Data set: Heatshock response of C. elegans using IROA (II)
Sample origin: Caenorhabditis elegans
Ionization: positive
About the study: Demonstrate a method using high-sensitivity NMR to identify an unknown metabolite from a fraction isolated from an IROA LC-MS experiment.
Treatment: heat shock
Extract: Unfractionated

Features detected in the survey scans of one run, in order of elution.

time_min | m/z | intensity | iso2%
4.90 | 342.1552 | 2.3e6 | -
4.90 | 343.1586 | 1.7e6 | 17
4.90 | 453.2772 | 1.7e6 | -
4.91 | 139.0585 | 1.6e7 | 4
4.91 | 144.0753 | 1.5e7 | -
4.91 | 125.0616 | 4.2e6 | -
4.91 | 301.1114 | 3.4e6 | -
4.91 | 143.0720 | 3.0e6 | -
4.91 | 451.2695 | 2.3e6 | -
4.91 | 311.1450 | 1.8e6 | -
4.91 | 300.1081 | 5.9e6 | -
4.91 | 312.1483 | 3.1e6 | -
4.91 | 436.2197 | 2.8e6 | -
4.91 | 313.1516 | 2.7e6 | -
4.91 | 452.2732 | 2.2e6 | -
4.91 | 437.2237 | 2.0e6 | -
4.91 | 435.2138 | 1.9e6 | -
4.91 | 450.2662 | 1.8e6 | -
4.91 | 431.2643 | 1.6e6 | -
4.92 | 327.2016 | 5.5e6 | -
4.92 | 111.0811 | 3.7e6 | -
4.92 | 372.2595 | 2.2e6 | -
4.92 | 103.0543 | 2.2e6 | -
4.92 | 446.3139 | 1.7e6 | -
4.92 | 190.1442 | 1.1e7 | -
4.92 | 349.1836 | 1.1e7 | -
4.92 | 185.1277 | 9.8e6 | 13
4.92 | 99.0806 | 3.4e6 | -
4.92 | 365.1576 | 3.3e6 | -
4.92 | 439.2774 | 1.9e6 | -
4.92 | 103.0940 | 1.8e6 | -
4.92 | 193.1578 | 1.7e6 | -
4.93 | 432.1928 | 7.2e6 | -
4.93 | 431.1893 | 6.8e6 | -
4.93 | 447.2426 | 6.5e6 | -
4.93 | 198.1982 | 5.9e6 | -
4.93 | 448.2457 | 5.9e6 | -
4.93 | 427.2375 | 5.8e6 | -
4.93 | 446.2394 | 5.7e6 | -
4.93 | 426.2337 | 5.7e6 | -
